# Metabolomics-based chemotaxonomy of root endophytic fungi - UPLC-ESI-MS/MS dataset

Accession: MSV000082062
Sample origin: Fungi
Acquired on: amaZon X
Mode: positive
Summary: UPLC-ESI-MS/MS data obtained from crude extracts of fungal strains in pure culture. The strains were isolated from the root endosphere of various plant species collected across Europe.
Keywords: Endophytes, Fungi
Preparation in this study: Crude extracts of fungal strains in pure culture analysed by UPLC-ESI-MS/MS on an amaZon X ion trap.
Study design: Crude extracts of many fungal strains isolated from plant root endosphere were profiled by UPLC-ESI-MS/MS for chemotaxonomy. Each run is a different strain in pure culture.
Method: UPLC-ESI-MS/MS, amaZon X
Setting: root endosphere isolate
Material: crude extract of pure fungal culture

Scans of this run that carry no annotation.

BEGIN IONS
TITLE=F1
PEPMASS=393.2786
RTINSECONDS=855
148.9827 100
279.0076 43
281.1306 37
270.1032 22
167.0234 13
375.2787 12
260.9227 11
150.0414 11
113.0836 6
260.0067 6
280.0646 5
279.7461 5
376.2689 5
268.2236 5
251.2071 5
END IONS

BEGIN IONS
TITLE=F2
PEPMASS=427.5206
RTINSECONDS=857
381.2831 100
408.2209 53
409.2777 44
309.2549 25
382.2743 23
410.3107 22
271.1457 12
391.2612 11
301.0000 11
244.1649 10
414.1853 10
261.0688 9
287.1375 8
325.2198 8
315.2217 7
191.1032 6
258.1747 6
342.0871 6
251.1145 6
326.1752 6
270.2070 6
367.2134 6
215.1344 6
340.1496 5
203.1460 5
243.1775 5
383.1883 5
411.2148 5
185.1479 5
205.1087 5
239.1498 5
297.1468 5
161.1196 5
267.1847 5
406.7317 5
405.1819 5
END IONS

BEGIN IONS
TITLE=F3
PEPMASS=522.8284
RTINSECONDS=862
298.3342 100
270.3224 97
299.3441 26
271.3062 15
506.3058 5
END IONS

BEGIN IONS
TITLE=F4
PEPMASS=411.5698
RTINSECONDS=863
393.2860 100
394.2997 23
269.1836 21
268.1733 9
301.1310 7
335.2571 6
267.0918 6
309.2313 6
375.3913 6
323.1727 5
287.1853 5
375.2062 5
189.0821 4
END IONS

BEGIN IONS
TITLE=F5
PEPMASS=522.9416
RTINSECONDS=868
298.3274 100
270.2867 84
151.0329 26
299.3052 19
271.3085 14
296.2851 12
224.9682 10
255.0766 9
477.3387 8
503.3412 8
465.2608 7
315.2328 6
463.2824 4
END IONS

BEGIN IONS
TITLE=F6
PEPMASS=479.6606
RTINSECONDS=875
197.0575 100
198.0329 12
349.1048 12
432.7916 11
461.2651 11
460.3272 10
462.3663 7
354.0532 7
195.1233 7
463.3982 6
338.0292 6
203.9905 6
222.0843 5
439.2419 5
458.9290 5
138.9905 4
END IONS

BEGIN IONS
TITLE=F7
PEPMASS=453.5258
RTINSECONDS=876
312.3359 100
197.0491 27
435.2794 22
313.3073 21
436.3516 19
419.2907 14
434.3950 12
394.2404 11
239.0815 9
411.2980 8
408.4193 8
184.2104 7
310.3480 7
228.0607 7
407.2453 7
409.1873 6
244.2310 6
435.4714 6
408.1595 6
410.3686 6
381.0555 6
314.2753 5
425.5135 5
327.0565 5
328.3030 5
424.2827 5
387.2093 5
171.1245 4
172.1438 4
426.3303 4
384.3029 4
253.0845 4
317.1471 4
END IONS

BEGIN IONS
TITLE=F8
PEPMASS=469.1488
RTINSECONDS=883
467.2660 100
197.1060 35
339.0430 25
449.2840 20
448.2792 17
283.1651 13
322.1160 13
337.1655 12
450.3555 11
212.1030 10
171.1372 10
413.0808 10
355.0821 9
425.4243 9
452.3072 9
313.0697 9
397.8343 9
454.2093 9
451.4200 9
393.1430 8
451.1042 8
335.6545 7
423.1800 7
405.2718 7
371.1786 7
437.2351 7
369.0436 7
411.3295 7
212.9987 7
254.0217 6
410.3194 6
324.9986 6
356.0080 6
420.3030 6
368.2726 6
440.2348 6
END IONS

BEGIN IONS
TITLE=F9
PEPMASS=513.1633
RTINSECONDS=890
255.1106 100
511.2278 56
256.0606 18
197.0788 14
466.0173 13
213.0509 12
317.1158 10
256.2691 9
262.1625 8
257.2227 7
283.0894 7
493.3885 7
494.4908 6
198.9340 5
470.1494 5
495.2694 5
497.2095 5
329.2093 4
469.2101 4
458.5531 4
327.0531 4
END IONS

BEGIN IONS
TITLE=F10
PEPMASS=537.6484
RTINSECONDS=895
255.0927 100
197.0781 14
256.0906 11
213.0402 9
END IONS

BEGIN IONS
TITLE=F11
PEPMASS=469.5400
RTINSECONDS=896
451.2635 100
467.2635 83
433.3526 67
270.2220 56
420.2394 51
197.0584 51
413.1868 49
339.0881 46
295.2750 39
283.1663 38
453.2791 37
426.2992 37
449.3799 36
335.1351 36
405.6584 35
226.9491 34
426.7770 34
299.1351 32
452.4476 32
434.2394 29
392.2298 29
157.1132 29
350.0851 28
405.1849 28
342.1543 27
319.2406 26
442.4509 25
411.3112 25
397.3582 24
378.2149 23
369.2098 23
385.1914 23
341.0748 22
412.1485 21
450.5489 21
420.6645 20
END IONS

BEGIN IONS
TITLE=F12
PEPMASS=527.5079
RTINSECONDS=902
255.1301 100
525.3275 60
327.0981 32
491.3717 31
508.3195 27
270.2474 24
492.3475 14
510.2874 13
283.2091 11
415.2697 11
443.3443 10
509.3515 10
256.0632 9
213.0088 9
384.2213 9
269.0630 8
487.4360 7
197.1146 7
257.1208 7
215.0441 7
399.4240 6
271.2717 6
235.1079 6
482.2191 5
483.4589 5
483.2682 5
219.1400 5
433.2741 5
394.2979 5
328.2335 5
274.0507 4
297.3029 4
416.2538 4
453.3474 4
175.1046 4
431.1924 4
END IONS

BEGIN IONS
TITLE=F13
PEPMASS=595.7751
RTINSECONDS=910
313.1630 100
255.1187 25
271.1113 19
314.1882 11
213.0785 5
END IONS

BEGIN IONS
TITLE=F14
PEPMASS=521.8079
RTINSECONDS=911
461.3463 100
239.0774 48
462.3392 25
463.3854 7
481.3380 7
295.0963 6
END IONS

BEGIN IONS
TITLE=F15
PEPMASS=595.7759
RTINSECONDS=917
313.1644 100
255.0843 27
314.1794 16
271.1135 15
END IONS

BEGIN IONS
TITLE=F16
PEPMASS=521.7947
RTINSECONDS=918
461.3536 100
239.0775 93
462.3041 44
240.1071 9
502.3463 9
298.2727 6
463.2925 6
503.2592 6
241.0432 5
364.9831 5
403.0575 5
295.1665 4
END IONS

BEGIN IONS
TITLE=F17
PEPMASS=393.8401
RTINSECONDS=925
268.1208 100
269.1501 36
267.1517 20
335.2420 14
211.0972 10
199.0994 10
251.1630 9
134.1253 9
323.2357 7
309.1934 7
375.3159 6
270.2072 6
291.2470 6
227.1654 4
171.0927 4
END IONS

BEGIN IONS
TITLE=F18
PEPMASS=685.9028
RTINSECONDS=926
515.3260 100
405.1928 45
646.3344 27
665.4905 17
393.8969 16
643.1039 16
378.2718 15
647.3666 13
367.1781 13
667.3777 12
587.3657 12
537.3031 11
597.2438 10
569.9921 9
661.2717 9
589.4918 8
598.2407 8
599.0475 8
371.1781 7
497.1794 7
384.3031 7
465.2090 6
306.1189 6
466.1780 6
650.4907 6
508.3095 6
600.1154 6
397.3343 6
553.2717 5
679.0214 5
642.3966 5
605.4600 4
485.4003 4
445.1154 4
260.0217 4
554.3344 4
END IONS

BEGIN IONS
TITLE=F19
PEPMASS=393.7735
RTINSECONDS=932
268.1402 100
269.1315 39
267.1524 18
335.2369 13
199.0942 8
270.1958 8
309.1777 8
251.1347 6
336.1769 6
211.1330 6
323.2311 6
173.1368 5
375.2263 5
227.1001 5
END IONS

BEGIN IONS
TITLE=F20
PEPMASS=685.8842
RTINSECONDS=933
649.4346 100
666.3365 93
643.3073 91
605.5533 84
436.2139 84
429.1245 68
515.2034 66
599.1790 66
328.2721 66
611.1941 64
657.1469 63
667.3149 61
573.2482 58
638.6470 55
407.1783 52
629.4025 51
567.3345 49
680.7718 44
429.5123 43
287.1469 43
636.8358 41
581.1636 41
555.3341 40
372.1464 39
329.0842 38
645.5857 38
527.2407 37
341.3032 36
423.4593 34
615.3975 32
613.1779 31
621.4906 31
614.2092 30
569.3966 30
384.3029 29
640.2407 27
END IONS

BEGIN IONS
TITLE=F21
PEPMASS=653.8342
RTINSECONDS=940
371.2039 100
317.1837 53
373.2519 33
313.2213 31
329.1400 28
372.2435 20
271.1250 11
318.1572 9
314.2569 8
319.2208 5
END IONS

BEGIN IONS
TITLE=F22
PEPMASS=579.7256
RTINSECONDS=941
519.3923 100
297.1493 55
520.3738 31
461.3487 11
521.3761 8
298.1304 7
255.0595 5
239.1485 5
237.1306 5
533.2227 5
END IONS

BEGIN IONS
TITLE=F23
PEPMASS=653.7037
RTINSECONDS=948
317.1802 100
371.1835 53
373.2515 35
313.1356 22
329.1913 15
318.2144 12
319.1852 10
372.1585 8
374.1469 7
271.0621 6
330.1773 4
END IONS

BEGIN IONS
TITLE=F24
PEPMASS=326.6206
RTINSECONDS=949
186.2377 100
187.1855 14
184.1982 10
END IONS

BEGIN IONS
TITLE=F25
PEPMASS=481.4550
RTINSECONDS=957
355.1754 100
356.2221 17
325.2004 17
326.2091 7
453.2505 5
283.1520 5
END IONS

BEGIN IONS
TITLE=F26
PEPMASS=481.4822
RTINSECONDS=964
283.1718 100
355.1621 88
353.1678 42
325.1763 35
356.1801 33
464.2375 26
463.3849 23
354.2528 20
435.2457 19
272.3137 18
465.1805 18
437.2457 16
326.1482 16
464.4871 15
217.1936 15
284.0606 14
436.3435 13
312.2043 13
449.2441 13
369.1040 12
340.0739 12
453.2805 12
466.0946 11
454.1048 11
334.2094 11
460.6616 10
210.9594 10
266.1446 10
424.0844 10
323.0872 9
462.2931 9
243.8863 9
366.2410 9
392.3342 9
470.5238 8
411.2096 8
END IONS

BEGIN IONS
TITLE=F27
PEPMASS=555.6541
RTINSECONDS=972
519.3759 100
520.3757 28
461.3327 18
462.3226 5
END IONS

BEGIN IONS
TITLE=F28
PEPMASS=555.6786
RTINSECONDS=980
519.3762 100
520.3814 27
461.3436 19
521.3867 11
323.2789 6
511.2211 6
371.2021 5
539.2435 5
END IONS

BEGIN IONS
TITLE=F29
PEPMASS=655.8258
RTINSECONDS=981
319.1824 100
375.2164 55
320.2350 19
376.2148 16
321.2321 5
337.1798 4
END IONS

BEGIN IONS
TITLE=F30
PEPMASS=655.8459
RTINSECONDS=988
319.1897 100
375.1816 50
320.2228 16
376.2369 15
END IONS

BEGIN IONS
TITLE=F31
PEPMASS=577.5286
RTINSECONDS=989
535.4088 100
295.1581 38
536.3687 34
575.3463 19
253.1125 15
237.1220 11
533.2577 10
547.9794 8
559.4229 7
END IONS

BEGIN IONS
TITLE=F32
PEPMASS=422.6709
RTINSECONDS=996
336.2383 100
134.1012 56
337.2418 37
148.0691 11
296.1895 11
322.2222 9
350.2568 9
338.2532 6
351.2606 5
297.2257 5
END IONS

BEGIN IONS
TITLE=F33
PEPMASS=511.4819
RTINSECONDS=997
327.1085 100
283.1599 74
495.3263 56
494.1747 51
467.2115 50
465.4228 44
423.1643 40
477.0202 35
337.0654 30
492.5432 30
317.1419 26
377.2809 26
256.3108 26
466.9369 25
284.2269 24
311.2316 24
493.1546 23
502.2471 22
250.1156 22
285.0825 21
426.1787 21
292.8486 19
495.8970 19
350.0376 19
177.1447 18
359.3056 18
295.2407 17
405.1235 17
388.0691 16
509.5528 16
338.3341 16
208.2095 15
328.1598 14
369.2270 14
492.2704 14
397.2411 13
END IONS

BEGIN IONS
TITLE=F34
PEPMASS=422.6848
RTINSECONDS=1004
336.2598 100
337.2251 35
134.0992 19
148.1294 13
350.2448 8
322.2237 7
351.2386 6
296.2364 4
END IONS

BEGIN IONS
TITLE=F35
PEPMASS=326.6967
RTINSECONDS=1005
186.2054 100
187.2180 12
184.0962 6
END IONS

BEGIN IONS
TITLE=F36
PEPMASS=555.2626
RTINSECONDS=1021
371.2358 100
297.1497 84
535.5079 79
536.3870 59
511.2510 38
327.0739 37
296.2984 37
467.2295 36
539.1931 34
303.0535 30
540.3689 26
537.3635 24
199.0884 22
264.7037 21
297.3663 20
497.3008 19
493.3112 18
280.0846 18
270.1999 18
283.1924 18
161.1453 17
513.3610 17
538.1467 16
509.3286 15
518.4891 15
256.1680 15
511.4941 15
538.4330 14
185.1245 13
239.2650 13
315.3191 13
520.4768 13
385.6779 12
527.4927 12
370.7408 12
167.0219 11
END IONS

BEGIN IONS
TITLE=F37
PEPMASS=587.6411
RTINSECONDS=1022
530.3750 100
335.1682 66
531.3408 41
474.3039 38
475.3026 19
336.1366 11
445.3316 11
543.3625 8
568.5684 5
476.2164 5
532.3723 5
337.0362 4
END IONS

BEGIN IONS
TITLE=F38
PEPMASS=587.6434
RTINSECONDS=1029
530.3319 100
474.3210 77
335.1584 58
531.4447 24
475.2860 21
569.2440 17
543.2785 17
571.7112 17
568.2017 13
539.5996 12
570.6364 12
440.0915 12
569.4141 12
267.1581 11
214.9484 11
569.7164 11
332.9907 10
570.3646 10
453.3030 10
491.0893 10
560.3917 10
571.2660 10
281.2460 9
551.1245 9
501.9285 9
317.0221 8
433.2718 8
487.2110 7
456.3383 7
196.0218 7
213.1055 7
399.0867 7
351.9288 6
359.2407 6
540.2406 6
541.3409 6
END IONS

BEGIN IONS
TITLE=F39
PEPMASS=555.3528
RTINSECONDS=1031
511.2657 100
535.5797 84
371.1552 66
327.1228 62
315.3027 60
509.4208 58
538.8653 55
535.2784 47
297.1433 42
297.3463 34
283.1477 34
314.3523 31
539.2988 30
537.3479 29
536.3785 26
510.1121 24
270.2447 24
298.2326 23
298.9591 21
309.2096 21
502.4301 21
526.0219 20
296.2370 20
536.6647 20
553.0219 19
470.2718 19
256.1392 19
538.3226 18
486.3150 18
405.1039 18
336.0530 18
435.3405 17
537.1503 17
434.3970 16
227.1156 16
307.2481 16
END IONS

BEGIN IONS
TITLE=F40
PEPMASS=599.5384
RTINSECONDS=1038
555.1749 100
423.2498 56
511.1720 51
581.4015 42
582.3379 37
343.1253 37
537.2388 35
415.1801 32
570.8657 29
213.0843 23
318.3073 23
583.2852 22
449.1829 22
302.9304 21
217.2585 20
493.2371 20
489.4904 20
580.3217 19
336.3654 17
467.1157 17
565.4432 17
406.3342 17
544.4351 17
301.0846 16
430.7896 16
539.0969 16
576.5220 16
312.2719 15
263.1154 15
450.0846 15
371.2238 14
560.3900 14
305.1155 14
475.2093 14
314.9606 14
416.1811 14
END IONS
